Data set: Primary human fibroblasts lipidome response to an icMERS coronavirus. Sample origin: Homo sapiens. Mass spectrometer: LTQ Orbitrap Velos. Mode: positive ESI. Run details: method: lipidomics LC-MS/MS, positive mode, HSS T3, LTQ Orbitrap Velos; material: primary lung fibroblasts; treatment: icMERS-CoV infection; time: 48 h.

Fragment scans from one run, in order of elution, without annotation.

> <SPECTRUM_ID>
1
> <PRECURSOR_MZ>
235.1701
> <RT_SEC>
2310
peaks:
95.0416  2
118.1215  100
123.1583  4
137.1069  3
142.9572  2
161.1245  4
172.1685  3
173.1941  3
175.1083  10
179.1439  14
192.1488  5
193.0102  12
217.0681  30
218.8594  5

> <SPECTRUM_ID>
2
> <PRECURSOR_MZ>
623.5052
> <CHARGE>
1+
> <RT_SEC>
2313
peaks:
171.1076  3
203.1632  2
269.2294  6
312.2961  100
337.2625  69
339.3698  10
475.4969  2
539.3074  2
549.2115  3
563.5414  5
567.4688  3
605.4952  14
606.5926  4

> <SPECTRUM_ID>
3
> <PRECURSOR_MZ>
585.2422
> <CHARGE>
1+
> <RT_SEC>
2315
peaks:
211.1187  25
339.9946  17
566.8056  6
568.1329  100

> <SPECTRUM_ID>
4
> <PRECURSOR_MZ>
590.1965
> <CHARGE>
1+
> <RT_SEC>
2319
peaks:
373.9680  10
403.1257  12
447.4254  11
449.4507  11
499.6544  11
501.2576  15
529.4319  22
543.7493  12
544.6249  10
547.0840  12
555.4749  17
571.6400  40
572.5416  52
573.4009  100

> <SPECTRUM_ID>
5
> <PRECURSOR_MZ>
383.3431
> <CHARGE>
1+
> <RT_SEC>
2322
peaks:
85.0582  10
95.1247  9
155.1594  9
267.1161  16
281.1621  14
299.1157  26
323.3173  27
325.3198  11
327.1789  21
337.3140  12
341.3818  15
347.2842  9
365.4395  100
366.3884  13

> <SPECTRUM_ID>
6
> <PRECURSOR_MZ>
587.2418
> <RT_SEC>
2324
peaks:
211.2576  21
212.1440  3
213.1605  4
340.1459  4
341.9538  13
482.7791  3
509.8259  2
529.3725  4
567.9257  5
570.0862  100
570.7311  5

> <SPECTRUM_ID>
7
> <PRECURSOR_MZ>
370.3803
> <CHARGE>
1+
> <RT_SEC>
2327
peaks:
129.0359  9
147.0530  12
177.1563  3
241.1540  17
251.2308  2
259.1128  39
268.3030  14
282.9995  15
313.2816  2
326.3368  22
353.3661  100
354.1345  4
355.1551  15
356.0158  3

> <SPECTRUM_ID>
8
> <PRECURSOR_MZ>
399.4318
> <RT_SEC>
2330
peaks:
129.0924  16
199.1151  14
231.2294  7
255.1858  80
273.2198  22
299.2856  100
300.2013  3
311.3551  11
339.3053  5
341.3201  4
381.3093  28
382.2832  6
383.1970  3
390.7719  6

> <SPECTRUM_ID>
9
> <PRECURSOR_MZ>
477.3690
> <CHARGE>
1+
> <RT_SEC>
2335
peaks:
291.1577  7
337.4130  6
347.2873  5
350.2491  5
413.6636  11
417.5112  6
418.4296  4
419.4153  10
431.4762  6
441.6941  10
445.4544  5
459.4587  100
460.4231  32
469.4645  6

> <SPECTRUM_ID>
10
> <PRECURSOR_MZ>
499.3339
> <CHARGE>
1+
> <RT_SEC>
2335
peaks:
387.2094  14
443.2722  100
499.3348  16

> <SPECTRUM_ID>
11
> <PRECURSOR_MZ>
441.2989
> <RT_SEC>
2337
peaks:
123.0750  7
253.1482  22
265.2474  9
275.3161  7
301.3358  15
315.2299  70
329.6755  12
381.3731  17
385.2784  22
396.7892  8
405.4329  11
406.4612  16
423.4564  100
432.8779  20

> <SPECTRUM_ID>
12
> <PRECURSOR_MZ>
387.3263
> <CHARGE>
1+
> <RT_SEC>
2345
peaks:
144.9895  2
173.0627  13
201.0446  100
202.0700  3
219.1539  11
327.2698  3
331.1013  9
332.3448  3
352.4366  3
369.3552  13
370.3884  11

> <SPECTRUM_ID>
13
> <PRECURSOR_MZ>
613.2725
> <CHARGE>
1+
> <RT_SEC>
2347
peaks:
328.3754  8
357.0802  15
358.1074  29
413.9651  15
461.4767  16
466.6841  11
479.4399  8
553.5283  16
554.5326  8
555.4482  11
594.5610  33
595.5043  100
596.5798  23
601.8428  19

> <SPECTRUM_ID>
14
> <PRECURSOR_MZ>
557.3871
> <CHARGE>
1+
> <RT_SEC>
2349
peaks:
356.3846  10
416.3410  9
419.4840  9
476.5015  12
480.3945  10
483.4315  10
497.3964  15
501.5756  15
514.1638  11
521.5402  19
522.8109  10
539.4114  100
540.5833  89
549.0904  76

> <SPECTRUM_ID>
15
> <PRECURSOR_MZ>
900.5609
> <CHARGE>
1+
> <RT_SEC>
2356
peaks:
184.0366  45
309.7372  51
602.5983  31
616.5508  38
618.4756  37
757.3710  42
782.9187  23
785.1295  28
815.8163  100
825.8858  28
826.5743  52
840.6893  36
841.7112  31
851.3736  34

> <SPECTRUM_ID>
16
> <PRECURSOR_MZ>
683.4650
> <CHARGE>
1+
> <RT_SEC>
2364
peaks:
429.1057  34
494.5171  11
502.5540  7
503.8008  9
521.6177  8
551.5090  7
585.6369  8
598.3325  12
620.7532  11
623.4573  15
625.6340  11
664.8832  19
665.7706  40
666.4912  100

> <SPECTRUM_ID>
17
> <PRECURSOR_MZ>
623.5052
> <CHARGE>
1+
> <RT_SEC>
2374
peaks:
199.1989  4
267.2349  4
269.2937  5
275.1992  3
337.3919  32
339.3444  100
361.4412  4
393.4203  3
564.5689  2
567.5173  4
578.8027  3
588.6041  2
605.5547  7
606.6492  12

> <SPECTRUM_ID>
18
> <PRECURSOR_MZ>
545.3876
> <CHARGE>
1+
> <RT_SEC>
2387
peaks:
305.0098  9
414.1707  17
428.4281  9
482.3878  13
485.5168  28
487.3656  22
489.5175  11
510.7380  18
522.9506  12
526.4853  19
527.5372  100
528.5085  27
537.1885  20
545.3865  90

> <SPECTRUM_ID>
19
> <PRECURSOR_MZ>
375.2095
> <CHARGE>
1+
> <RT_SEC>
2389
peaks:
263.0837  17
319.1465  71
375.2088  100

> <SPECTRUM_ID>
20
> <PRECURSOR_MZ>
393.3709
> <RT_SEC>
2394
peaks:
109.0591  8
149.0175  11
150.0354  23
151.1112  14
165.1385  15
169.1783  7
280.2679  10
281.1632  23
295.3602  7
317.3499  7
351.4032  11
361.4395  7
375.4044  100
376.4088  47

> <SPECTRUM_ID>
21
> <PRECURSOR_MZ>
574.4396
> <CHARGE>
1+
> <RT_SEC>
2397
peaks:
313.3248  43
314.2994  51
337.3158  30
339.3738  34
340.3884  41
487.5643  27
493.4605  29
516.3120  28
517.4798  30
518.3724  97
529.6349  22
555.5551  21
556.5558  100
557.5087  42

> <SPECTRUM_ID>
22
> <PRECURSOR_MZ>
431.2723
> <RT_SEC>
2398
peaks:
98.9842  12
125.1330  3
149.0235  5
208.9540  5
311.2954  4
319.1464  16
375.2088  100
431.2705  12

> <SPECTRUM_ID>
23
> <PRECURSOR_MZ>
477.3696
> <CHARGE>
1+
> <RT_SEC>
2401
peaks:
195.1420  10
377.3740  14
415.4616  13
417.8148  12
418.7842  13
419.4733  22
421.3853  14
431.3985  18
432.4380  56
433.3720  10
435.3756  9
459.5270  100
460.4470  77
469.9256  10

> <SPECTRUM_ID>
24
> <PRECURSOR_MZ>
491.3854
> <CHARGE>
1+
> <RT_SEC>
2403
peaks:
238.0623  4
365.3683  5
403.4830  8
417.4577  8
420.9750  6
431.4132  23
432.7097  6
434.4445  7
435.3291  9
447.1536  8
473.5490  100
474.4917  11
482.4091  4
483.4877  13

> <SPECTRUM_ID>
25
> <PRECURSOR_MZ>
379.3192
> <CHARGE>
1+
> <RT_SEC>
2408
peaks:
95.0736  8
97.1321  9
137.0781  9
151.1534  9
211.2020  10
239.2344  18
253.3026  12
267.2807  17
281.3369  11
295.3454  12
323.2805  12
343.3858  19
360.7250  8
361.3827  100

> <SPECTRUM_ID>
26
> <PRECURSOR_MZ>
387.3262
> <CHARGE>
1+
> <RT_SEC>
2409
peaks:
135.1537  3
173.1353  14
177.2006  4
201.1145  100
202.1475  6
217.2093  8
219.2162  6
243.2232  13
302.1299  3
327.2511  4
331.2883  5
343.2822  3
369.3841  21
370.3419  3

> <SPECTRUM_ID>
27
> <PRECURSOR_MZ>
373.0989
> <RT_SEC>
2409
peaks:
150.9244  4
160.8597  4
182.0528  5
194.7913  4
233.8840  5
267.0014  12
268.9963  31
283.0521  12
283.2639  17
285.0093  25
286.0107  18
287.0072  100
357.0683  60
366.3891  4

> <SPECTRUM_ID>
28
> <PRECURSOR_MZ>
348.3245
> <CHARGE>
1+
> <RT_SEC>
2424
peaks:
81.1170  25
86.0554  92
121.0258  36
149.1778  30
154.1898  49
192.0397  23
207.0777  24
221.2635  35
263.2321  27
278.2455  47
288.1708  29
306.3069  63
328.8784  27
331.2769  100

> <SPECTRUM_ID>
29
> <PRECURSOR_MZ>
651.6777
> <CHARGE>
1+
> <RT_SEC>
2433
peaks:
107.0038  4
147.0792  6
159.0802  8
184.0740  100
185.0771  17
264.8277  5
307.1124  14
326.3426  67
363.1740  41
419.2364  7
435.3697  6
494.9625  4
538.2468  6

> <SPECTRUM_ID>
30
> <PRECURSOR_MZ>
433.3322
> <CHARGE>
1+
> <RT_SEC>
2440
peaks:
83.0647  7
85.0311  63
99.0288  21
127.0358  100
141.0551  100
148.9991  11
166.9628  7
275.0962  94
289.1656  73
293.1886  90
307.2208  67
321.0916  7
415.4948  7
416.3900  4

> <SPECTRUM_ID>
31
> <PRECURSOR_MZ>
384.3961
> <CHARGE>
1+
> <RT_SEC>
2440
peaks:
234.9251  4
248.9622  4
310.3112  41
323.3320  24
323.8995  4
341.2418  4
341.7676  4
366.3734  100

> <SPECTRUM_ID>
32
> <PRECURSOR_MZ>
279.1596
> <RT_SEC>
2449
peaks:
149.0238  100

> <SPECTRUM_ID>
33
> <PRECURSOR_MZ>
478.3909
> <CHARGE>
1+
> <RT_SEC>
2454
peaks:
421.4088  3
433.4220  15
434.3818  100
461.4734  12
462.3194  3

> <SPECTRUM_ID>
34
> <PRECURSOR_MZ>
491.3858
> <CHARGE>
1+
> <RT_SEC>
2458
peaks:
179.0109  6
197.1898  8
277.1514  8
364.4349  7
371.2888  8
406.1238  6
415.5091  8
431.4808  38
446.4348  8
447.2856  6
449.3364  7
473.5034  100
474.3666  10
482.3492  13

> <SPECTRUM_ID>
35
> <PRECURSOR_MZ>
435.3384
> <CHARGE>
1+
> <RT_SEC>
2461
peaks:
85.1147  14
127.0960  28
128.0847  18
141.0729  26
142.1072  30
276.2418  23
277.2018  21
290.2175  21
291.2402  25
294.2492  17
295.2174  18
309.2159  20
375.3349  18
417.4127  100

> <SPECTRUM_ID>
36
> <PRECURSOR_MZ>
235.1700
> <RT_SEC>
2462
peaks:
106.0177  5
118.0547  100
123.0197  7
132.1320  8
161.1434  4
163.0322  5
165.0211  8
175.0876  4
179.1395  16
193.0472  4
207.1973  11
208.0262  3
217.2170  25

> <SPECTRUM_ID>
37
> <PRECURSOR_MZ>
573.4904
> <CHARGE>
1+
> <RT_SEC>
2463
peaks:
217.1584  11
265.2826  10
313.2776  100
316.0829  7
337.3508  8
339.3035  48
340.2466  8
488.2479  7
503.4364  9
513.1665  15
515.2106  12
538.5822  9
555.4695  47
556.3867  25

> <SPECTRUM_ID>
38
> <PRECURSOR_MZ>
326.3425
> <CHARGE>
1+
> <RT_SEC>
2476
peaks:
71.0792  16
85.1139  19
132.0539  21
179.1169  13
183.0549  14
197.1149  26
250.9512  100
267.2086  32
270.1778  19
282.2328  14
285.3514  14
290.2417  42
308.2424  40
318.1731  19

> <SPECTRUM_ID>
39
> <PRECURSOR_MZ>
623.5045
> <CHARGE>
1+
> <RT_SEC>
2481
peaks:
184.1608  14
253.2188  10
313.3167  44
337.3708  20
367.3780  16
500.6782  30
538.3481  13
563.3755  12
565.4266  19
578.5886  10
579.4652  13
605.4857  100
606.6097  22
615.5056  17

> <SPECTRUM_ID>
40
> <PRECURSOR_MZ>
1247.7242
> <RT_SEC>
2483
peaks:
730.3811  3
733.7422  4
882.7450  100
883.7971  28
1044.9030  66
1045.8271  14
1159.4761  3
1196.7324  4
1209.8057  3
1229.9945  2

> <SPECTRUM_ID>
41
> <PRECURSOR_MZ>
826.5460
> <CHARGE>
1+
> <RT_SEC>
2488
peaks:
184.0567  60
584.5029  22
641.7121  25
698.5858  29
723.6091  28
739.6546  97
741.6663  100
752.8271  25
763.8049  22
767.8706  59
768.8479  38
783.5775  29
792.6908  21
808.6282  91

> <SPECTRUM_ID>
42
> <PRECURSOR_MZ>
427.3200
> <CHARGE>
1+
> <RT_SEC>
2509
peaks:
129.0132  9
143.0547  6
185.1194  8
217.1091  25
269.1982  100
287.2857  20
307.3150  36
315.1928  14
367.2383  6
370.2603  7
371.2813  7
381.1112  12
409.3295  39
410.3654  21

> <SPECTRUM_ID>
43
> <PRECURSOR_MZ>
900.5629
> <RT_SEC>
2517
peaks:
265.1910  34
292.1302  43
616.5121  61
646.4849  67
715.9225  79
742.8153  36
778.8383  38
782.5101  51
806.1379  100
813.8334  42
856.9258  34
857.8212  39
882.9201  50
883.9163  46

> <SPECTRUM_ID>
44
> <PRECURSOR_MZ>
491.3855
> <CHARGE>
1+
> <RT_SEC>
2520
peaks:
118.0277  4
223.1317  7
227.2231  4
330.3997  5
335.3362  4
364.3483  4
417.4235  11
431.4140  34
435.4178  13
445.5198  5
446.4188  14
459.4757  6
473.5115  100
474.3934  15

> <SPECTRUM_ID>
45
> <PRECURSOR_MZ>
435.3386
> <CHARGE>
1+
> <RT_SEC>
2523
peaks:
85.0558  37
127.0411  44
128.1486  30
141.0233  49
142.1146  45
275.2649  23
276.2236  51
277.1519  58
289.2158  22
290.2163  60
291.2543  69
323.0865  24
377.3670  32
417.4865  100

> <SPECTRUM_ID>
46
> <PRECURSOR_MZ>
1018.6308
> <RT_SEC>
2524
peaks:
856.7026  100
857.6942  43

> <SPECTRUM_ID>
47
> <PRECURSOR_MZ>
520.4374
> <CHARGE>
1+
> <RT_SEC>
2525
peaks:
209.1628  3
256.1266  4
263.1959  4
327.1077  4
422.3223  5
433.3144  4
457.7282  9
459.4301  5
462.4727  4
464.1324  6
466.9016  4
475.4919  8
490.5535  4
503.4151  100

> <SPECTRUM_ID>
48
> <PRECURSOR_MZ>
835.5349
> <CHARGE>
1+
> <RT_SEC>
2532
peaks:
479.2516  5
497.0046  4
561.6595  4
575.6970  22
650.7128  18
656.2626  4
715.7721  4
747.8715  5
748.5618  18
776.7241  100
777.7338  5
800.7484  4
817.7866  14
818.6891  4

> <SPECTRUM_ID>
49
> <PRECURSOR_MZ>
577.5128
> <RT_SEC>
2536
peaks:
237.1783  65
238.2710  65
239.2664  17
248.2676  20
265.2683  45
266.2133  77
267.2549  20
321.3900  23
322.3492  38
502.7520  27
517.4043  27
559.5276  100
560.5510  58
569.1797  45

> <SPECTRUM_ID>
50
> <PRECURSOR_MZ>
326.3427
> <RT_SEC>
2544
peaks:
164.9218  1
224.9775  1
266.0065  1
266.9892  3
326.3426  100

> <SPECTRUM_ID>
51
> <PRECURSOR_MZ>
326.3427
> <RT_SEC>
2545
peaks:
132.1166  5
175.0000  9
196.1401  6
200.0783  12
220.1799  5
250.9535  100
254.1799  13
266.0997  17
267.1913  23
280.1862  12
290.2978  13
308.2512  32
309.3604  26
318.2740  8

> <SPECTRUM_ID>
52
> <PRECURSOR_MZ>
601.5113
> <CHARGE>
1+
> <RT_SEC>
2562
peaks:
203.1587  4
205.1527  3
269.2614  3
270.1799  4
271.2738  5
313.2422  52
314.2276  100
315.2442  56
415.3189  3
556.7110  3
565.8424  5
583.4622  12
584.4944  11
593.2614  4

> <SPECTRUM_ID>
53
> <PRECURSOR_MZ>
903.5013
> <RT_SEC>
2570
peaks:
269.0389  2
286.9872  100
287.9579  6
485.2540  3
639.5781  5
647.3380  11
648.3864  2
885.3304  2
885.9439  3

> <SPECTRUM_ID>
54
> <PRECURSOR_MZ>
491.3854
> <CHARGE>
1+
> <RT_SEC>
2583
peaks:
152.0600  9
341.2817  7
403.2787  7
417.3668  22
431.3423  32
433.2787  19
445.4707  15
446.4137  32
447.2278  7
455.5484  9
463.3550  13
473.4474  100
474.4429  22
482.9149  19

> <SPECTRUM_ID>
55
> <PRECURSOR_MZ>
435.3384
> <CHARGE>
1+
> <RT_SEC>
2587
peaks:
85.1127  15
127.1339  35
128.0132  17
141.0426  31
142.0405  30
275.0090  17
276.1494  42
277.1450  44
289.1550  25
290.1985  45
291.2295  56
323.0688  19
377.3718  24
417.3952  100

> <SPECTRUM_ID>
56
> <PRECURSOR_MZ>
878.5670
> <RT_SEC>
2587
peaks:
91.8943  5
126.0082  5
131.9649  7
156.9335  5
184.0738  30
188.1003  6
252.2157  5
262.2913  5
271.0703  6
286.9911  100
590.7523  5
756.5281  7
822.7571  6
860.6736  5

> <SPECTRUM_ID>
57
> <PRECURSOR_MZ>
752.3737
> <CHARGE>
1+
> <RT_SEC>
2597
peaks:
184.0749  41
327.7314  18
392.4066  34
611.6224  34
654.7305  12
665.5684  100
677.8947  11
693.5892  50
694.7064  29
695.3691  10
715.4641  19
717.5635  12
734.7562  38
735.6802  27

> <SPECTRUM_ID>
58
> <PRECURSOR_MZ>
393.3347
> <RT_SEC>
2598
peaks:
137.0591  8
150.1268  8
151.0502  11
207.2022  8
225.1890  8
253.2193  9
267.2152  10
281.2708  16
291.3201  8
295.3426  8
323.4031  7
337.3999  8
375.4247  100
376.3122  22

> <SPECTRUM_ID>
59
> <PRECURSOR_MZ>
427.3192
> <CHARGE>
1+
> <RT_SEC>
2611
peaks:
129.0505  17
185.0513  8
217.1028  20
255.2347  6
269.1815  100
287.2736  30
297.2182  10
315.2996  45
367.3185  9
369.2502  8
371.4029  8
385.4759  7
409.4260  60
410.3210  10

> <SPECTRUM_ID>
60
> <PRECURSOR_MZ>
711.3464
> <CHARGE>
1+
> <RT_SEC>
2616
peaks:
184.1047  3
185.0028  2
337.3593  3
355.4051  4
475.3580  3
492.6594  2
524.6100  3
613.5016  15
651.5218  7
652.6657  6
692.6366  4
693.7399  24
694.3980  100

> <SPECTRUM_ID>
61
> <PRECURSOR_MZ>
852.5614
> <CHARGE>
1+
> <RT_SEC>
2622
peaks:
184.0940  16
287.0224  5
522.6329  7
589.8134  5
607.5515  5
625.0194  8
702.7125  5
765.6660  100
766.6299  10
767.8350  7
792.8029  6
793.8575  16
834.0877  10
834.8614  24

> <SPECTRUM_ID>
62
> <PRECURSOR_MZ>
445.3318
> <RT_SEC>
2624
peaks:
83.1078  11
99.1196  14
139.0325  100
141.1001  49
177.0405  13
287.1464  52
289.2244  61
305.3163  11
307.1665  75
389.2947  34
399.4124  7
427.3855  44
429.0531  79
436.7025  8

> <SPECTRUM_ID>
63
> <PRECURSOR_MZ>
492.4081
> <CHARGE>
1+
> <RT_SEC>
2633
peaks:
437.4290  3
447.4201  14
448.4322  100
475.5093  13
476.5280  2

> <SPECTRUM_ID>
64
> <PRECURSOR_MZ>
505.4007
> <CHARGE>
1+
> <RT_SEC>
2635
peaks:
167.0975  6
259.2609  8
351.3497  14
387.4708  6
431.3083  7
442.4079  7
443.4535  9
445.4168  16
447.4483  7
453.3082  8
486.5869  6
487.5588  100
488.4768  18
497.1743  20

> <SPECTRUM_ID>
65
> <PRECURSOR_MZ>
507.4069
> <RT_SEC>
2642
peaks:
151.0545  6
211.0968  6
240.9657  8
253.1322  6
275.1793  5
447.4763  15
448.5202  8
471.5073  20
475.5171  6
489.4593  100
490.4642  8
495.4585  7
498.3015  6
498.9491  11

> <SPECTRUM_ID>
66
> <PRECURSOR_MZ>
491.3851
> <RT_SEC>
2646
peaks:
191.2107  5
233.2295  5
363.3577  5
403.4232  4
431.3998  28
433.4423  4
435.4104  5
445.4493  14
446.3965  33
447.4850  5
459.3845  6
473.4757  100
474.3934  23
483.0595  23

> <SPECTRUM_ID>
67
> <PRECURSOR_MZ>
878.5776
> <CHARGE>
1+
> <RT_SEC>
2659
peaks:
184.0454  19
287.0577  91
403.4734  17
597.4255  15
637.6805  17
663.6049  14
698.5648  44
742.8511  13
784.5908  16
791.6624  100
793.5436  17
802.8052  14
818.8823  19
860.8690  36

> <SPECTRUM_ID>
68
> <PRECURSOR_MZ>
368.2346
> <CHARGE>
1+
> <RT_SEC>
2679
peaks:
255.1120  7
256.1781  13
270.3369  7
284.3019  6
308.2850  3
310.1757  3
311.2342  15
312.2002  100
326.4048  6
340.2916  22
350.3621  18
351.3789  8
353.2581  96
354.2015  16

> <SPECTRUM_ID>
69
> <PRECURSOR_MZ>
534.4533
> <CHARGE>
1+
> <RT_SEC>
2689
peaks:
185.0878  8
199.1013  25
278.2990  7
295.1902  10
377.3111  6
447.4767  16
472.7625  9
474.5166  26
475.8008  7
476.7892  6
498.8129  13
499.5027  18
516.5411  100
517.5547  41

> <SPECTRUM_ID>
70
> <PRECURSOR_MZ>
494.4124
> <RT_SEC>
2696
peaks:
290.2184  2
439.3356  5
448.5143  24
449.3965  100
476.4723  11
477.4596  8

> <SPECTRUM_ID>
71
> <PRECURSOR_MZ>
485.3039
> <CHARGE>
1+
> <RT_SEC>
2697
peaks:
231.2536  7
247.1432  9
301.2612  7
325.2314  9
351.4012  7
367.2722  10
369.3945  10
425.3399  16
439.9107  12
440.7526  9
467.4355  100
468.4748  26
475.8385  9
476.6762  9

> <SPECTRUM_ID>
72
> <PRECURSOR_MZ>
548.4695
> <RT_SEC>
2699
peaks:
237.2677  29
239.1895  30
313.3455  100
394.3379  14
447.5104  20
460.5136  16
485.2038  17
488.3257  42
493.4573  17
502.7851  17
503.5030  14
530.5585  74
531.5251  55
539.8995  61

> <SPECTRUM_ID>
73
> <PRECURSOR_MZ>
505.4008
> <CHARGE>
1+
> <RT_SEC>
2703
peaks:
249.2011  27
309.2864  17
329.3585  15
347.7452  10
379.4197  12
406.4419  13
409.4536  13
445.5281  33
449.2971  9
468.6748  10
469.6962  17
487.5602  100
488.5350  11
497.2970  18

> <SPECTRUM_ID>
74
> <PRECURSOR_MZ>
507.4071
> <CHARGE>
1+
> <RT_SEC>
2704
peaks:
253.0568  8
365.3776  5
409.4329  13
421.7085  6
433.4198  6
447.4741  13
459.4604  5
461.7300  5
463.4457  5
471.5136  11
479.2407  6
489.4720  100
490.4221  11
498.8749  10

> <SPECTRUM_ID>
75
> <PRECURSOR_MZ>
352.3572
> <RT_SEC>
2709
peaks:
184.1208  34
198.1642  43
226.2648  48
240.2033  43
254.2876  84
268.2361  41
289.2568  21
296.3361  49
303.3705  76
310.3585  29
317.3619  27
321.3713  100
334.3546  84
335.2911  34

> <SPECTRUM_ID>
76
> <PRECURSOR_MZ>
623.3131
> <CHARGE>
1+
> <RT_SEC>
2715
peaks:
249.3082  3
267.2099  52
322.0437  33
371.2430  2
565.5400  2
567.4306  3
604.5411  8
606.2068  100

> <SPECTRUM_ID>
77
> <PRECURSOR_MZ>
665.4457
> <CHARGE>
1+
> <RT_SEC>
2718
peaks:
471.3841  13
541.5828  29
553.4898  11
589.4921  22
591.4623  14
604.5278  11
605.6937  12
607.6518  26
608.6784  19
609.5480  100
630.6626  15
647.5490  52
648.5009  43
657.0364  14

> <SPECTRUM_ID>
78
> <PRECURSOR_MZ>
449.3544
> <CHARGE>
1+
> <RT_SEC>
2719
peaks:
85.0693  38
86.1207  19
99.0397  33
100.0631  14
141.0714  100
142.0763  76
143.1045  20
289.0941  33
290.1620  100
291.1559  94
307.2220  14
308.2047  39
309.2010  47
431.4506  13

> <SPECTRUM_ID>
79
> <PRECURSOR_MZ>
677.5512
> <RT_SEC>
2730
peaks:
184.0740  100
185.0775  29
186.0782  13

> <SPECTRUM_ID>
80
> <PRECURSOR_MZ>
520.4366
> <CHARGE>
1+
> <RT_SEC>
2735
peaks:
124.9793  3
183.1730  3
264.1317  84
353.3951  4
443.3479  3
446.4071  4
447.4262  28
457.4435  4
461.4585  4
462.4976  4
484.4694  3
502.5150  48
503.4053  100
512.1190  12

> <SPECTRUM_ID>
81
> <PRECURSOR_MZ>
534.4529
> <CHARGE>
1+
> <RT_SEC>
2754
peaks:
360.6800  8
387.3525  8
432.4345  18
447.4781  39
474.5386  13
475.5357  11
478.4412  13
479.4462  29
488.8873  14
498.5926  18
506.6653  8
516.6197  100
517.4999  68
525.7631  20

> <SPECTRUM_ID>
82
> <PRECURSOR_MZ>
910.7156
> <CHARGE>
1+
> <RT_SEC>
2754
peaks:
91.9741  4
184.0731  8
283.0199  100
284.0235  25
285.0244  11
328.2154  4
387.9872  6
407.4870  4
593.0677  5
627.5427  6
628.5380  16
650.5226  7
695.4801  4
739.4330  8

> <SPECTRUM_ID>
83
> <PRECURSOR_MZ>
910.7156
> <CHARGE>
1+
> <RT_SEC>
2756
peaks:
283.0756  48
284.0981  11
628.7419  16
629.6359  5
648.6298  19
649.7214  24
650.6566  100
651.6857  27
757.8741  6
799.7576  5
806.3201  6
823.6848  7
826.5873  23
852.8350  6

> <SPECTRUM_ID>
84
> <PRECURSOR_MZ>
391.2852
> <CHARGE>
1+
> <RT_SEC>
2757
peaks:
71.0817  11
113.0577  28
148.9325  100
166.9693  22
261.1015  14
279.1148  95
373.3835  6

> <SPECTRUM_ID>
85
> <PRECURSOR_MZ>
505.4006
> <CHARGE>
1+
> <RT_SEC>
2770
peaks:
127.0749  18
209.1849  22
237.2020  25
243.1795  17
273.1400  24
341.3828  17
349.3788  35
365.2896  19
443.4497  41
445.5219  45
447.4221  40
460.3686  68
488.5338  58
496.5057  100

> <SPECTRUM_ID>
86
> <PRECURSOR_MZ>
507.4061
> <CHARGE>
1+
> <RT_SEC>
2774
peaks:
240.8780  9
253.0596  11
419.4152  8
433.4362  7
447.5187  14
448.4210  12
449.4791  7
451.3721  9
461.5648  10
462.4772  12
471.4862  9
489.4677  100
490.4785  11
498.4223  9

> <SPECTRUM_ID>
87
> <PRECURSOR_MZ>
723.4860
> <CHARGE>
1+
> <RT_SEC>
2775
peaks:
146.1043  3
181.9135  3
184.0740  100
185.0772  11
188.9766  3
276.3127  4
316.2514  3
362.8644  4
563.4998  3
588.2728  3
611.9527  4
703.4457  4

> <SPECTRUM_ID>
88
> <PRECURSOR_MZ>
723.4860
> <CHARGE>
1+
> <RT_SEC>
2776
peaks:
184.0494  70
364.3925  10
538.6207  100
541.6235  32
599.7512  32
625.7311  30
642.3320  9
663.4851  10
664.6437  19
665.6893  98
693.4039  10
705.4960  41
706.6666  18
714.9003  13

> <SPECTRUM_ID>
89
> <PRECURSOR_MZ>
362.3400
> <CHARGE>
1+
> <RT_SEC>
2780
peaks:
106.9806  10
170.0203  7
238.0152  8
250.2036  10
251.1624  14
260.2734  16
270.3126  11
271.3383  17
303.2303  9
306.1063  8
307.2298  18
317.7985  10
344.4174  100
345.2263  33

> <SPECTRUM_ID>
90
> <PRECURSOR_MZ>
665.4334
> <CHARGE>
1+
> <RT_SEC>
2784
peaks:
553.3935  3
591.4254  13
608.3060  2
609.4476  35
647.5075  100
648.5232  5

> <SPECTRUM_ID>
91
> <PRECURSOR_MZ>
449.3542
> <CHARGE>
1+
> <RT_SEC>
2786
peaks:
85.0604  26
86.0361  9
99.0487  20
100.0707  11
141.0804  74
142.0788  57
143.0779  14
148.9816  6
289.1957  40
290.2145  92
291.1828  100
308.2578  18
309.2238  19
431.5035  11
